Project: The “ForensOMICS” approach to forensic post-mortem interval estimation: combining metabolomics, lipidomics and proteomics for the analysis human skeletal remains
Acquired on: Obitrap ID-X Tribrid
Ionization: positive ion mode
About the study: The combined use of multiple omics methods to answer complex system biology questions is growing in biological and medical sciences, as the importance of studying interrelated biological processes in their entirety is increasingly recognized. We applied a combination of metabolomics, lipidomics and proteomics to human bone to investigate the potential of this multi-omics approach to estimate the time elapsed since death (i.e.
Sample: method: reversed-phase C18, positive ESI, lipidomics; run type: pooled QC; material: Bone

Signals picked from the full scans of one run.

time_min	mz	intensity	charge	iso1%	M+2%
8.85	717.5593	3.6e5	-	-	-
8.86	565.5659	1.9e6	1	33	-
8.86	610.6235	1.3e6	-	-	-
8.86	369.3518	1.3e6	1	28	-
8.86	743.5789	1.2e6	1	64	-
8.86	628.4622	1.0e6	-	-	-
8.86	929.7405	1.0e6	-	-	-
8.86	986.7621	9.8e5	-	-	-
8.86	881.6828	8.8e5	-	-	-
8.86	832.6655	7.9e5	-	-	-
8.86	948.7197	7.7e5	-	-	-
8.86	388.2544	5.9e5	-	-	-
8.86	466.4099	5.9e5	-	-	-
8.86	592.4188	5.8e5	-	-	-
8.86	1022.7832	5.8e5	-	-	-
8.86	482.3687	5.5e5	-	-	-
8.86	755.6579	5.0e5	-	-	-
8.86	865.5942	4.7e5	-	-	-
8.86	871.7352	4.7e5	-	-	-
8.86	788.6067	4.3e5	-	-	-
8.86	717.5186	4.3e5	-	-	-
8.86	558.4871	4.1e5	-	-	-
8.86	773.6231	4.0e5	-	-	-
8.86	466.3738	3.9e5	-	-	-
8.86	801.6838	3.8e5	-	-	-
8.86	364.3420	3.8e5	-	-	-
8.86	856.6718	3.7e5	-	-	-
8.88	742.6182	9.5e5	1	46	-
8.88	801.6198	7.1e5	-	-	-
8.88	602.4422	4.9e5	-	-	-
8.88	946.1517	4.7e5	-	-	-
8.88	408.3319	3.9e5	-	-	-
8.89	826.7079	1.1e6	1	47	-
8.89	529.4977	5.2e5	-	-	-
8.89	1152.0098	4.7e5	-	-	-
8.89	609.4820	3.7e5	-	-	-
8.89	556.5290	3.5e5	-	-	-
8.90	561.4846	6.8e5	-	-	-
8.91	946.7171	1.6e6	1	66	-
8.91	827.6350	7.4e5	-	-	-
8.91	607.4284	4.6e5	-	-	-
8.92	769.5938	1.4e6	1	52	-
8.92	802.6546	1.1e6	1	57	-
8.92	1040.3328	8.2e5	1	94	91
8.92	688.5862	5.4e5	-	-	-
8.92	845.7079	4.9e5	-	-	-
8.92	521.4922	4.4e5	-	-	-
8.92	897.6773	3.6e5	-	-	-
8.93	421.3524	4.6e5	-	-	-
8.93	621.7696	4.0e5	-	-	-
8.94	426.3195	4.5e5	-	-	-
8.94	828.6385	3.8e5	-	-	-
8.94	1015.7972	3.6e5	-	-	-
8.94	885.7576	3.5e5	-	-	-
8.95	572.4316	7.5e5	-	-	-
8.95	1002.7575	3.8e5	-	-	-
8.95	580.4289	3.7e5	-	-	-
8.96	847.6831	1.6e6	-	-	-
8.96	696.5763	6.2e5	1	60	-
8.96	580.5657	5.3e5	-	-	-
8.96	636.7794	3.6e5	-	-	-
8.97	907.6984	7.3e5	-	-	-
8.97	744.6343	6.2e5	1	71	-
8.97	884.7524	5.1e5	-	-	-
8.97	786.2519	5.0e5	1	63	-
8.98	910.7691	1.4e6	-	-	-
9.00	853.6500	6.7e5	-	-	-
9.00	826.6727	6.1e5	-	-	-
9.00	791.5911	3.7e5	-	-	-
9.00	742.6184	8.8e5	1	38	-
9.00	911.7730	8.4e5	-	-	-
9.00	795.6090	7.9e5	1	59	-
9.00	949.7138	7.7e5	-	-	-
9.00	983.7929	6.6e5	-	-	-
9.00	831.6881	5.8e5	-	-	-
9.00	987.7651	5.7e5	-	-	-
9.00	933.7128	4.6e5	-	-	-
9.00	1022.7830	4.6e5	-	-	-
9.00	842.6986	4.4e5	-	-	-
9.00	760.5766	3.8e5	-	-	-
9.00	722.5920	3.7e5	-	-	-
9.00	1009.8074	3.7e5	-	-	-
9.00	1012.7816	3.5e5	-	-	-
9.01	855.7418	1.1e6	1	56	-
9.01	956.7851	1.1e6	1	74	-
9.01	799.6821	1.1e6	-	-	-
9.01	728.6386	1.1e6	1	61	-
9.01	936.7830	7.6e5	1	87	-
9.02	710.5919	1.8e6	1	42	-
9.02	736.6077	1.7e6	1	43	-
9.02	929.7597	1.3e6	-	-	-
9.02	852.6890	9.9e5	1	52	-
9.02	762.6244	9.4e5	1	37	-
9.02	839.7027	8.7e5	-	-	-
9.02	1056.2743	8.5e5	1	80	64
9.02	948.7191	6.6e5	-	-	-
9.02	634.6120	6.4e5	-	-	-
9.02	915.7654	6.0e5	-	-	-
9.02	592.7534	5.0e5	-	-	-
9.02	827.6776	4.4e5	-	-	-
9.02	937.8269	4.1e5	-	-	-
9.02	888.7317	4.0e5	-	-	-
9.02	466.4097	3.9e5	-	-	-
9.02	943.7906	3.7e5	-	-	-
9.03	740.6374	1.9e6	1	51	-
9.03	785.6633	1.6e6	1	24	-
9.03	842.7015	1.3e6	-	-	-
9.03	761.5869	6.2e5	-	-	-
9.03	1008.8015	4.7e5	-	-	-
9.03	828.6721	4.7e5	-	-	-
9.03	769.6724	4.4e5	-	-	-
9.03	532.3841	3.9e5	-	-	-
9.03	865.5942	3.7e5	-	-	-
9.05	773.5885	5.5e5	-	-	-
9.06	799.6036	4.7e5	-	-	-
9.07	808.7006	1.7e6	-	-	-
9.08	815.6299	4.0e5	-	-	-
9.08	1185.8446	3.8e5	-	-	-
9.09	750.6229	1.1e6	1	54	-
9.10	942.7864	1.5e6	-	-	-
9.10	578.5213	1.3e6	-	-	-
9.10	662.5711	1.2e6	1	50	-
9.10	914.7598	1.2e6	-	-	-
9.10	858.6001	6.3e5	-	-	-
9.10	964.7133	5.2e5	-	-	-
9.10	865.7297	5.1e5	-	-	-
9.10	725.6117	5.1e5	-	-	-
9.10	1141.8185	4.5e5	-	-	-
9.10	994.7524	4.4e5	-	-	-
9.10	744.6423	4.3e5	-	-	-
9.10	946.1519	4.0e5	-	-	-
9.11	816.6357	4.2e5	-	-	-
9.11	620.4362	3.7e5	-	-	-
9.11	586.5393	3.5e5	-	-	-
9.12	854.7043	9.9e5	-	-	-
9.12	775.6042	4.7e5	-	-	-
9.12	996.3062	3.6e5	-	-	-
9.13	617.5104	1.9e6	1	50	-
9.13	982.7885	1.3e6	-	-	-
9.13	728.6381	1.1e6	1	42	-
9.13	954.8214	8.7e5	-	-	-
9.13	885.7152	7.0e5	-	-	-
9.13	1052.7639	6.8e5	-	-	-
9.13	882.7338	5.4e5	-	-	-
9.13	1004.7659	4.2e5	-	-	-
9.13	997.3078	3.8e5	-	-	-
9.13	713.6110	3.5e5	-	-	-
9.14	816.6715	1.2e6	1	71	-
9.14	475.4144	6.1e5	-	-	-
9.14	605.5403	5.6e5	-	-	-
9.14	1015.7969	4.3e5	-	-	-
9.15	943.7203	9.0e5	-	-	-
9.15	843.7062	8.8e5	-	-	-
9.15	880.7170	6.5e5	-	-	-
9.15	513.8882	5.0e5	-	-	-
9.15	880.6132	4.8e5	-	-	-
9.15	866.0961	4.4e5	-	-	-
9.15	822.5719	4.0e5	-	-	-
9.15	497.4238	3.6e5	-	-	-
9.15	923.6356	6.0e5	2	114	-
9.15	1012.7782	4.1e5	-	-	-
9.15	621.7682	3.8e5	-	-	-
9.16	759.6102	7.4e5	1	51	-
9.16	592.4191	5.9e5	-	-	-
9.17	827.6999	1.4e6	-	-	-
9.17	844.7026	7.5e5	-	-	-
9.17	727.6250	5.8e5	-	-	-
9.17	793.0628	4.6e5	-	-	-
9.17	607.0940	4.5e5	-	-	-
9.17	788.6375	4.0e5	-	-	-
9.17	466.3736	3.7e5	-	-	-
9.18	897.7547	2.0e6	-	-	-
9.18	621.5440	1.1e6	1	39	-
9.18	698.2539	1.0e6	1	62	48
9.18	941.7016	6.6e5	-	-	-
9.18	785.6244	5.4e5	-	-	-
9.18	988.8211	4.8e5	1	67	-
9.20	698.6070	1.6e6	1	50	-
9.20	1184.8426	5.5e5	1	51	-
9.20	855.7075	5.2e5	-	-	-
9.20	1024.8299	4.7e5	-	-	-
9.20	421.3523	4.3e5	-	-	-
9.20	921.6883	3.7e5	-	-	-
9.21	871.7353	1.1e6	-	-	-
9.21	912.7428	1.1e6	-	-	-
9.21	954.7685	9.3e5	-	-	-
9.21	726.6284	8.2e5	-	-	-
9.21	999.8018	7.0e5	-	-	-
9.21	843.5813	6.8e5	-	-	-
9.21	917.7231	5.2e5	-	-	-
9.21	607.4282	4.8e5	-	-	-
9.21	861.6672	4.7e5	-	-	-
9.21	832.6319	3.5e5	-	-	-
9.22	816.7018	2.0e6	1	29	-
9.22	777.6425	9.0e5	-	-	-
9.22	519.0426	5.4e5	-	-	-
9.22	996.8407	5.0e5	-	-	-
9.22	1023.8237	4.1e5	-	-	-
9.24	664.5863	7.7e5	1	59	-
9.24	900.7749	4.1e5	-	-	-
9.25	776.6388	1.7e6	-	-	-
9.25	534.0517	5.0e5	-	-	-
9.25	700.5563	3.8e5	-	-	-
9.25	786.6686	3.8e5	-	-	-
9.26	802.6537	1.3e6	1	47	-
9.27	834.6797	1.5e6	-	-	-
9.27	578.5855	1.1e6	-	-	-
9.27	828.7008	8.0e5	-	-	-
9.27	517.5450	4.5e5	-	-	-
9.27	660.9848	4.1e5	-	-	-
9.28	754.6169	9.7e5	1	50	-
9.28	890.7425	7.8e5	1	55	-
9.28	682.9982	5.4e5	-	-	-
9.28	771.0502	4.6e5	-	-	-
9.28	576.4102	4.2e5	-	-	-
9.28	1053.7679	3.7e5	-	-	-
9.30	712.5078	7.3e5	-	-	-
9.30	820.5982	5.9e5	-	-	-
9.30	957.7651	4.7e5	-	-	-
9.30	1003.8337	4.2e5	-	-	-
9.30	576.5705	1.9e6	1	51	-
9.30	858.7157	1.8e6	1	57	-
9.30	993.8130	1.5e6	-	-	-
9.30	831.6888	1.3e6	-	-	-
9.30	656.6180	1.3e6	1	40	-
9.30	857.5973	1.1e6	-	-	-
9.30	862.7111	1.0e6	1	51	-
9.30	969.7353	9.5e5	-	-	-
9.30	888.7294	6.2e5	-	-	-
9.30	691.6700	5.5e5	-	-	-
9.30	905.6868	5.4e5	-	-	-
9.30	886.7448	5.3e5	-	-	-
9.30	727.0243	5.0e5	-	-	-
9.30	378.3579	4.4e5	-	-	-
9.30	902.6274	4.4e5	-	-	-
9.30	579.5890	4.3e5	-	-	-
9.30	822.5719	3.9e5	-	-	-
9.30	620.4363	3.7e5	-	-	-
9.31	578.0779	8.0e5	-	-	-
9.31	668.5943	7.7e5	-	-	-
9.31	1114.3524	5.6e5	1	84	-
9.31	727.6261	5.5e5	-	-	-
9.31	1136.8005	5.2e5	-	-	-
9.31	408.3319	3.8e5	-	-	-
9.33	757.5935	4.3e5	-	-	-
9.33	771.6508	3.7e5	-	-	-
9.34	1116.3517	5.1e5	-	-	-
9.36	602.5863	1.7e6	1	47	-
9.36	856.7017	1.1e6	1	40	-
9.36	642.5780	5.2e5	-	-	-
9.37	884.7332	9.7e5	1	82	-
9.37	783.6096	3.5e5	1	68	-
9.39	745.5919	4.7e5	1	58	-
9.41	849.6971	8.2e5	-	-	-
9.41	505.8907	4.9e5	-	-	-
9.41	760.5402	4.3e5	-	-	-
9.41	923.6360	4.3e5	-	-	-
9.41	684.5610	3.9e5	-	-	-
9.42	565.5180	1.5e6	1	38	-
9.42	982.8209	1.5e6	1	65	21
9.42	610.5755	1.2e6	1	31	-
9.42	887.7344	6.8e5	-	-	-
9.42	1130.2920	5.5e5	1	96	108
9.42	987.7672	5.4e5	-	-	-
9.42	829.6517	5.3e5	-	-	-
9.42	783.6882	5.0e5	-	-	-
9.42	866.7436	3.6e5	-	-	-
9.43	1008.8389	1.8e6	1	75	32
9.43	810.7129	5.5e5	-	-	-
9.43	959.7500	5.1e5	-	-	-
9.43	563.7368	4.4e5	-	-	-
9.43	722.6258	3.9e5	-	-	-
9.43	893.7625	3.7e5	-	-	-
9.44	607.0942	5.5e5	-	-	-
9.44	467.3733	4.2e5	-	-	-
9.45	855.6660	1.1e6	1	59	-
9.45	660.9850	5.3e5	-	-	-
9.46	799.6352	4.3e5	-	-	-
9.46	682.9978	4.3e5	-	-	-
9.46	534.3863	3.8e5	-	-	-
9.46	452.3215	3.6e5	-	-	-
9.47	607.4286	5.7e5	-	-	-
9.47	621.7692	3.8e5	-	-	-
9.48	883.6977	1.6e6	-	-	-
9.48	848.7299	1.1e6	1	49	-
9.48	860.2682	9.8e5	1	81	76
9.48	823.7154	8.0e5	-	-	-
9.48	837.7330	6.9e5	-	-	-
9.48	910.7537	6.7e5	-	-	-
9.48	548.3925	6.6e5	-	-	-
9.48	592.7529	5.8e5	-	-	-
9.48	859.2493	5.3e5	-	-	-
9.48	902.6303	4.6e5	-	-	-
9.48	828.7205	4.5e5	-	-	-
9.48	654.5660	3.7e5	-	-	-
9.48	815.0763	3.6e5	-	-	-
9.48	702.4999	3.5e5	-	-	-
9.48	981.8124	1.8e6	-	-	-
9.48	881.6815	1.8e6	1	50	-
9.48	967.8341	9.2e5	-	-	-
9.48	985.7652	7.6e5	-	-	-
9.48	773.6639	4.3e5	1	68	-
9.50	787.6424	4.9e5	-	-	-
9.50	888.1092	3.7e5	-	-	-
9.51	527.9038	1.0e6	-	-	-
9.51	940.8127	7.3e5	-	-	-
9.51	493.3886	7.1e5	1	35	-
9.51	857.6802	6.5e5	-	-	-
9.51	666.6387	6.2e5	-	-	-
9.51	952.7592	6.2e5	-	-	-
9.51	548.7270	5.4e5	-	-	-
9.51	583.0748	4.3e5	3	78	-
9.52	778.0449	1.2e6	2	65	-
9.52	998.7990	1.1e6	-	-	-
9.52	1034.8560	9.8e5	1	70	-
9.52	648.6276	9.2e5	-	-	-
9.52	773.6168	6.7e5	-	-	-
9.52	749.0369	6.2e5	-	-	-
9.52	596.5971	6.1e5	-	-	-
9.52	541.4496	4.9e5	-	-	-
9.52	629.5018	4.3e5	-	-	-
9.52	598.0847	4.2e5	-	-	-
9.52	497.4238	4.0e5	-	-	-
9.52	616.9586	3.9e5	-	-	-
9.54	1012.7823	4.4e5	-	-	-
9.55	884.6997	7.2e5	-	-	-
9.55	1096.7912	6.8e5	-	-	-
9.55	649.6316	4.7e5	-	-	-
9.56	966.8284	2.0e6	-	-	-
9.56	907.6967	1.7e6	-	-	-
9.56	993.8493	1.7e6	-	-	-
9.56	799.6806	1.4e6	1	51	-
9.56	593.5971	9.4e5	-	-	-
9.56	680.5810	7.0e5	1	44	-
9.56	1016.8088	6.4e5	-	-	-
9.56	943.7545	6.2e5	-	-	-
9.56	803.6971	5.6e5	-	-	-
9.56	839.6730	5.2e5	-	-	-
9.56	425.3666	5.0e5	-	-	-
9.56	640.6225	4.7e5	-	-	-
9.56	1011.7806	4.2e5	-	-	-
9.57	593.5492	5.0e5	-	-	-
9.57	916.7610	4.9e5	-	-	-
9.58	841.7135	1.2e6	1	56	-
9.58	513.8883	4.3e5	-	-	-
9.58	638.6547	4.0e5	-	-	-
9.59	908.7007	8.6e5	-	-	-
9.60	738.6234	6.8e5	1	55	-
9.60	567.5333	4.2e5	-	-	-
9.61	608.5967	1.8e6	1	47	16
9.61	968.8087	1.7e6	-	-	-
9.61	1080.7954	1.3e6	-	-	-
9.61	798.6790	1.3e6	-	-	-
9.61	1036.7694	1.2e6	-	-	-
9.61	814.5746	1.2e6	-	-	-
9.61	1124.8215	1.2e6	-	-	-
9.61	1168.8477	1.1e6	1	75	-
9.61	885.7156	1.0e6	-	-	-
9.61	948.7173	1.0e6	-	-	-
9.61	879.6098	9.7e5	2	109	-
9.61	670.6335	9.1e5	-	-	-
9.61	844.0832	8.5e5	-	-	-
9.61	1008.7385	8.1e5	-	-	-
9.61	1140.8162	7.6e5	1	63	-
9.61	590.5866	6.9e5	-	-	-
9.61	995.7862	6.8e5	-	-	-
9.61	865.6865	5.9e5	-	-	-
9.61	771.0499	5.6e5	-	-	-
9.61	1184.8422	4.7e5	1	117	-
9.61	994.8531	4.3e5	-	-	-
9.61	733.5499	4.0e5	-	-	-
9.61	673.4931	3.8e5	-	-	-
9.61	864.6239	3.7e5	-	-	-
9.61	861.6666	3.6e5	-	-	-
9.62	1018.8619	1.3e6	1	74	24
9.62	969.7696	6.8e5	-	-	-
9.62	728.5873	4.4e5	-	-	-
9.62	946.1516	4.2e5	-	-	-
9.62	970.8161	4.2e5	-	-	-
9.62	756.6697	4.1e5	-	-	-
9.62	548.5028	3.5e5	-	-	-
9.64	782.6845	1.3e6	1	54	-
9.64	796.6645	1.1e6	-	-	-
9.64	934.7161	8.4e5	-	-	-
9.64	592.4187	5.7e5	-	-	-
9.67	565.5183	5.1e5	-	-	-
9.67	926.7973	1.6e6	1	41	-
9.67	774.2716	6.4e5	1	49	-
9.68	772.2727	9.2e5	-	-	-
9.68	773.2734	7.5e5	-	-	-
9.68	1188.3711	3.7e5	-	-	-
9.69	1189.3721	4.9e5	1	93	76
9.69	548.5028	4.3e5	-	-	-
9.69	621.7692	4.0e5	-	-	-
9.70	935.7278	1.4e6	-	-	-
9.70	933.7123	1.3e6	-	-	-
9.70	864.7265	1.2e6	1	63	-
9.70	872.7341	1.0e6	1	74	-
9.70	628.4987	8.2e5	-	-	-
9.70	822.6793	6.7e5	-	-	-
